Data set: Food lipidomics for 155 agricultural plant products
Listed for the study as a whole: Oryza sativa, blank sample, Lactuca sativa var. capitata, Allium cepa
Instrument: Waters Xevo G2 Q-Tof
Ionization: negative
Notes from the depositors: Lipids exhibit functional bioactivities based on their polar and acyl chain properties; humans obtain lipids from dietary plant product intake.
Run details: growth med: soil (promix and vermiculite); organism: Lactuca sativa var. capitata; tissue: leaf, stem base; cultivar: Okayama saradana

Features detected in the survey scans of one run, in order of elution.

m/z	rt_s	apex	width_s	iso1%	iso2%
187.946	592	2.3e2	3	-	-
691.436	592	2.2e2	3	-	-
197.806	592	2.2e2	2	-	-
182.843	593	1.8e2	1	-	-
739.451	593	1.4e2	2	-	-
158.976	593	5.7e2	2	-	-
669.437	593	4.4e2	2	-	-
1003.833	593	3.1e2	2	-	-
951.518	593	2.3e2	2	-	-
124.052	593	1.7e2	4	-	-
937.517	593	5.3e2	1	-	-
696.466	593	4.2e2	4	-	-
756.443	593	2.5e2	2	-	-
197.810	593	2.1e2	1	-	-
195.811	593	1.7e2	4	-	-
320.711	594	2.5e2	2	-	-
139.006	594	2.4e2	2	-	-
696.476	594	4.7e2	6	-	-
672.468	594	4.1e2	3	-	-
142.884	594	2.0e2	5	-	-
106.041	594	2.6e2	3	-	-
134.040	594	2.5e2	2	-	-
938.541	594	2.2e2	3	-	-
146.969	595	2.0e2	2	-	-
130.040	595	1.6e2	2	-	-
197.805	596	2.4e2	2	-	-
123.056	596	2.2e2	4	-	-
691.444	596	2.4e2	1	-	-
182.837	596	1.5e2	2	-	-
124.050	597	2.0e2	1	-	-
694.450	597	3.8e2	2	-	-
134.036	597	2.1e2	4	-	-
698.472	597	1.9e2	2	-	-
938.523	597	1.5e2	1	-	-
669.447	598	5.8e2	4	44	-
322.711	598	2.1e2	2	-	-
697.484	599	3.7e2	3	-	-
142.886	599	1.8e2	3	-	-
187.943	599	2.0e2	2	-	-
673.462	599	2.3e2	2	-	-
123.056	599	1.5e2	1	-	-
127.050	600	1.9e2	2	-	-
106.041	600	2.8e2	1	-	-
144.882	600	3.0e2	2	-	-
146.876	601	1.9e2	1	-	-
951.538	601	1.6e2	4	-	-
734.467	602	2.9e2	3	-	-
322.715	602	2.4e2	2	-	-
134.033	602	1.7e2	3	-	-
197.808	603	2.8e2	2	-	-
142.883	603	3.3e2	6	-	-
756.452	603	2.2e2	2	-	-
938.539	604	2.1e2	2	-	-
158.973	604	4.4e2	2	-	-
694.459	604	3.4e2	5	-	-
320.716	604	2.5e2	5	-	-
130.043	604	1.8e2	1	-	-
123.055	604	1.7e2	1	-	-
951.500	604	1.7e2	2	-	-
937.537	604	5.4e2	3	-	-
134.036	604	1.8e2	2	-	-
144.882	605	3.0e2	2	-	-
157.931	605	3.7e2	2	-	-
136.051	605	2.0e2	2	-	-
148.053	605	2.2e2	2	-	-
322.716	605	5.5e2	1	-	-
107.025	606	2.8e2	1	-	-
670.441	606	1.9e2	3	-	-
146.965	606	1.7e2	2	-	-
106.041	606	1.6e2	2	-	-
937.527	607	3.0e2	2	-	-
195.809	607	2.1e2	4	-	-
669.455	607	5.6e2	2	-	-
197.808	607	1.9e2	2	-	-
672.464	608	5.2e2	4	-	-
121.039	608	1.7e2	2	-	-
144.881	608	2.9e2	3	-	-
669.447	608	4.8e2	5	-	-
707.440	608	1.6e2	2	-	-
697.471	608	3.5e2	4	-	-
124.055	608	2.0e2	3	-	-
146.964	608	1.8e2	1	-	-
322.718	609	1.6e2	1	-	-
673.471	609	2.9e2	2	-	-
780.462	609	3.1e2	1	-	-
756.450	609	2.3e2	3	-	-
136.049	610	2.2e2	1	-	-
951.515	610	1.5e2	2	-	-
124.051	610	2.2e2	1	-	-
938.536	610	3.1e2	2	-	-
729.408	610	1.6e2	2	-	-
729.425	611	2.0e2	2	-	-
201.956	611	1.8e2	2	-	-
937.528	611	3.6e2	3	-	-
106.037	611	1.7e2	2	-	-
107.024	612	1.9e2	4	-	-
137.009	612	1.6e2	2	-	-
195.810	612	2.3e2	2	-	-
694.461	612	2.6e2	3	-	-
136.050	612	1.6e2	2	-	-
1221.016	613	1.5e2	1	-	-
148.051	613	2.7e2	4	-	-
769.423	613	2.2e2	1	-	-
142.883	614	2.4e2	4	-	-
1221.995	614	1.8e2	1	-	-
127.048	614	3.0e2	2	-	-
792.418	614	3.0e2	2	-	-
106.042	614	2.8e2	2	-	-
134.039	614	2.0e2	2	-	-
951.499	614	2.3e2	2	-	-
121.040	615	2.0e2	2	-	-
144.879	615	2.6e2	2	-	-
139.006	615	2.0e2	4	-	-
696.472	615	5.1e2	7	-	-
158.975	616	6.8e2	2	-	-
100.931	616	3.5e2	2	-	-
139.052	616	2.7e2	2	-	-
734.465	616	1.5e2	1	-	-
672.465	617	5.0e2	4	-	-
197.805	617	3.7e2	2	-	-
195.809	617	3.6e2	1	-	-
320.714	617	4.5e2	4	-	-
697.487	617	3.8e2	3	-	-
123.054	618	2.7e2	2	-	-
137.011	618	2.1e2	1	-	-
146.965	618	2.0e2	3	-	-
125.038	619	1.7e2	2	-	-
669.448	619	5.9e2	4	-	-
231.934	619	2.1e2	2	-	-
756.437	619	1.9e2	3	-	-
696.459	619	5.2e2	2	-	-
670.457	620	1.6e2	3	-	-
137.037	620	2.2e2	2	-	-
123.058	620	2.0e2	1	-	-
322.716	620	3.2e2	4	-	-
939.524	620	1.5e2	2	-	-
124.049	620	2.1e2	1	-	-
756.454	620	1.7e2	3	-	-
197.810	621	2.7e2	1	-	-
106.044	621	2.7e2	1	-	-
130.041	621	3.6e2	2	-	-
669.457	621	3.1e2	2	-	-
937.537	621	2.7e2	2	-	-
672.473	622	4.2e2	1	-	-
694.450	622	3.7e2	4	-	-
322.712	623	2.7e2	8	-	-
101.934	623	2.0e2	1	-	-
937.532	623	3.3e2	5	-	-
148.053	623	1.5e2	1	-	-
142.883	624	2.5e2	4	-	-
485.279	624	2.4e2	2	-	-
107.023	624	2.3e2	2	-	-
144.882	624	4.7e2	2	-	-
134.035	624	1.6e2	4	-	-
791.428	624	2.3e2	2	-	-
110.044	624	1.6e2	1	-	-
324.709	625	1.8e2	2	-	-
127.050	625	1.5e2	1	-	-
187.944	625	4.1e2	2	-	-
485.287	625	1.9e2	1	-	-
694.438	626	4.5e2	1	-	-
123.056	626	3.2e2	2	-	-
734.459	626	1.8e2	2	-	-
951.516	627	4.0e2	1	-	-
159.976	627	2.0e2	1	-	-
693.446	627	6.9e2	3	-	-
937.514	627	3.7e2	2	-	-
197.809	627	3.2e2	3	-	-
199.806	628	1.7e2	2	-	-
697.481	628	5.4e2	1	-	-
137.026	628	2.0e2	2	-	-
758.457	628	2.1e2	4	-	-
669.455	629	2.8e2	2	-	-
698.467	629	1.5e2	2	-	-
322.718	629	3.9e2	2	-	-
134.034	629	1.6e2	2	-	-
224.902	631	1.5e2	2	-	-
696.461	631	3.9e2	2	-	-
691.438	631	1.6e2	6	-	-
318.717	631	1.5e2	1	-	-
123.057	631	2.4e2	3	-	-
148.049	631	1.6e2	2	-	-
693.450	632	6.8e2	8	-	-
130.043	632	2.8e2	1	-	-
670.459	632	1.8e2	3	-	-
137.034	632	2.8e2	2	-	-
939.545	632	3.1e2	2	-	-
195.811	632	3.0e2	1	-	-
187.944	632	1.7e2	5	-	-
158.975	633	5.6e2	2	-	-
937.525	633	2.5e2	3	-	-
669.442	633	4.5e2	3	-	-
157.928	633	1.5e2	2	-	-
322.717	634	2.5e2	2	-	-
197.805	634	2.1e2	3	-	-
159.975	634	2.0e2	3	-	-
137.009	634	1.7e2	4	-	-
697.483	634	5.0e2	1	-	-
219.848	634	2.0e2	1	-	-
127.052	635	2.9e2	1	-	-
485.282	635	3.2e2	1	-	-
180.838	636	6.8e2	2	-	-
100.934	636	5.1e2	3	-	-
320.719	636	3.1e2	4	-	-
729.425	636	1.8e2	2	-	-
691.424	636	1.5e2	4	-	-
669.452	636	5.2e2	4	-	-
697.472	636	3.3e2	2	-	-
937.536	636	2.9e2	4	-	-
195.812	636	2.8e2	4	-	-
187.944	637	2.2e2	3	-	-
146.965	637	2.1e2	3	-	-
696.464	637	4.4e2	4	-	-
106.043	637	2.6e2	5	-	-
197.805	637	2.3e2	3	-	-
107.028	638	1.5e2	2	-	-
123.055	638	3.1e2	3	-	-
109.039	638	6.4e2	1	-	-
793.443	638	2.9e2	2	-	-
673.482	638	2.7e2	4	-	-
699.496	638	2.1e2	3	-	-
758.455	638	1.7e2	2	-	-
124.052	638	1.7e2	5	-	-
100.935	639	5.2e2	7	-	-
698.483	639	2.3e2	2	-	-
697.471	639	3.1e2	1	-	-
197.809	639	2.6e2	1	-	-
142.883	640	3.7e2	2	-	-
669.450	640	3.6e2	1	-	-
951.497	640	3.3e2	1	-	-
136.051	640	1.7e2	5	-	-
938.541	641	1.7e2	2	-	-
697.486	641	3.2e2	1	-	-
485.275	641	2.0e2	3	-	-
158.974	641	5.2e2	2	-	-
127.050	642	2.0e2	2	-	-
729.436	642	1.7e2	2	-	-
144.885	642	3.5e2	2	-	-
673.471	642	2.8e2	3	-	-
116.927	642	2.5e2	1	-	-
769.432	642	2.6e2	4	-	-
180.842	643	6.7e2	2	-	-
697.475	643	3.5e2	4	-	-
732.433	643	2.1e2	2	-	-
780.427	643	1.9e2	2	-	-
106.040	643	1.9e2	2	-	-
197.810	643	2.6e2	4	-	-
756.443	644	3.0e2	1	-	-
159.973	644	3.1e2	1	-	-
219.845	644	2.0e2	4	-	-
199.801	644	1.5e2	2	-	-
139.003	644	2.1e2	1	-	-
696.457	645	5.6e2	2	-	-
791.403	645	1.8e2	3	-	-
937.535	645	3.4e2	2	-	-
110.043	645	1.7e2	1	-	-
672.460	645	6.4e2	2	-	-
142.881	646	4.1e2	1	-	-
694.453	646	2.6e2	2	-	-
951.516	646	1.5e2	2	-	-
146.965	646	3.0e2	3	-	-
106.042	646	2.2e2	1	-	-
197.805	647	2.6e2	2	-	-
137.033	647	1.4e2	2	-	-
136.051	647	3.3e2	1	-	-
937.544	648	1.5e2	1	-	-
187.946	648	2.3e2	2	-	-
157.934	648	1.7e2	3	-	-
134.035	648	1.6e2	3	-	-
142.883	649	3.5e2	4	-	-
114.019	649	1.9e2	1	-	-
144.882	649	3.9e2	5	-	-
318.717	649	1.8e2	2	-	-
286.755	649	1.6e2	2	-	-
322.714	650	2.8e2	1	-	-
694.456	650	3.0e2	3	-	-
194.090	650	2.3e2	1	-	-
110.039	650	2.0e2	1	-	-
937.530	650	2.0e2	2	-	-
139.005	650	2.9e2	2	-	-
324.715	650	2.0e2	3	-	-
127.052	651	1.9e2	1	-	-
939.545	651	1.8e2	1	-	-
106.044	651	3.0e2	1	-	-
148.055	651	1.8e2	1	-	-
123.055	651	2.4e2	3	-	-
182.834	651	2.2e2	3	-	-
938.529	651	2.2e2	5	-	-
669.443	652	3.2e2	5	-	-
142.884	652	2.2e2	2	-	-
693.452	652	6.8e2	11	-	-
673.467	652	3.4e2	2	-	-
124.054	652	2.4e2	2	-	-
121.042	652	1.5e2	4	-	-
698.494	652	2.8e2	1	-	-
100.933	653	5.4e2	9	-	-
107.028	653	2.0e2	2	-	-
122.034	653	1.7e2	1	-	-
187.937	653	2.4e2	1	-	-
485.278	653	1.8e2	2	-	-
937.511	653	1.7e2	2	-	-
148.050	653	1.6e2	3	-	-
137.009	653	1.5e2	2	-	-
734.451	654	2.1e2	2	-	-
282.919	654	1.4e2	1	-	-
197.809	654	4.5e2	1	-	-
139.007	654	1.5e2	3	-	-
729.428	654	1.5e2	2	-	-
696.462	654	4.4e2	4	-	-
134.039	654	2.2e2	1	-	-
107.026	655	1.9e2	1	-	-
756.437	655	2.0e2	2	-	-
130.041	655	1.7e2	2	-	-
670.463	655	3.2e2	2	-	-
142.884	655	3.0e2	3	-	-
691.431	655	1.6e2	4	-	-
110.039	656	3.4e2	2	-	-
197.813	656	2.9e2	2	-	-
691.442	656	2.8e2	2	-	-
123.056	657	3.1e2	2	-	-
219.844	657	2.1e2	1	-	-
693.456	657	5.2e2	2	37	-
672.463	657	5.9e2	15	-	-
951.503	657	3.5e2	1	-	-
320.714	657	3.3e2	6	-	-
134.035	657	1.9e2	1	-	-
158.973	657	4.8e2	7	-	-
144.883	657	3.4e2	3	-	-
231.932	657	3.2e2	2	-	-
937.512	658	2.5e2	2	-	-
938.555	658	2.4e2	3	-	-
199.803	658	2.7e2	2	-	-
180.842	659	6.7e2	4	-	-
693.445	659	6.0e2	9	-	-
669.453	659	4.6e2	7	-	-
146.965	659	2.3e2	3	-	-
182.839	659	1.6e2	3	-	-
697.481	659	1.7e2	2	-	-
937.529	660	4.4e2	1	-	-
100.932	660	5.1e2	2	-	-
673.496	660	2.1e2	2	-	-
127.050	660	1.7e2	3	-	-
753.428	660	1.7e2	1	-	-
694.451	660	4.0e2	3	-	-
136.053	660	2.3e2	1	-	-
136.049	661	2.4e2	1	-	-
696.469	661	5.5e2	2	-	-
952.504	662	2.1e2	2	-	-
158.977	662	3.4e2	3	-	-
169.872	662	2.4e2	1	-	-
322.717	662	2.1e2	2	-	-
697.466	662	3.1e2	3	-	-
951.514	662	2.2e2	2	-	-
734.478	662	2.2e2	2	-	-
146.963	663	3.1e2	1	-	-
142.880	663	3.7e2	1	-	-
756.453	663	2.8e2	1	-	-
144.882	663	3.4e2	1	-	-
124.051	663	1.7e2	4	-	-
698.475	664	2.9e2	2	-	-
197.809	664	2.1e2	2	-	-
938.535	664	2.9e2	3	-	-
109.035	664	2.6e2	1	-	-
670.454	664	2.1e2	3	-	-
729.418	664	2.0e2	2	-	-
734.453	665	1.7e2	1	-	-
693.449	665	6.8e2	8	48	-
672.476	665	3.1e2	2	-	-
753.408	665	1.6e2	3	-	-
100.936	666	4.3e2	2	-	-
123.057	666	2.0e2	1	-	-
224.899	666	1.5e2	2	-	-
739.463	666	2.5e2	2	-	-
320.716	667	3.6e2	2	-	-
756.439	667	1.9e2	2	-	-
137.010	667	2.4e2	2	-	-
322.715	667	2.5e2	2	-	-
697.470	667	2.4e2	3	-	-
106.039	667	2.3e2	6	-	-
148.050	667	1.6e2	1	-	-
672.464	668	5.8e2	5	-	-
158.974	668	4.0e2	6	-	-
100.933	668	6.5e2	1	-	-
697.499	668	1.9e2	2	-	-
794.422	668	2.1e2	1	-	-
951.505	668	1.7e2	2	82	-
144.881	669	3.2e2	2	-	-
182.831	669	2.5e2	1	-	-
123.054	669	1.8e2	2	-	-
112.996	670	1.8e2	2	-	-
187.939	671	2.2e2	2	-	-
124.051	671	2.1e2	6	-	-
144.872	671	2.0e2	2	-	-
121.043	671	1.8e2	2	-	-
187.942	672	3.8e2	2	-	-
106.042	672	3.3e2	4	-	-
485.292	672	1.6e2	2	-	-
219.849	672	1.9e2	2	-	-
146.968	672	1.7e2	2	-	-
322.713	672	3.6e2	2	-	-
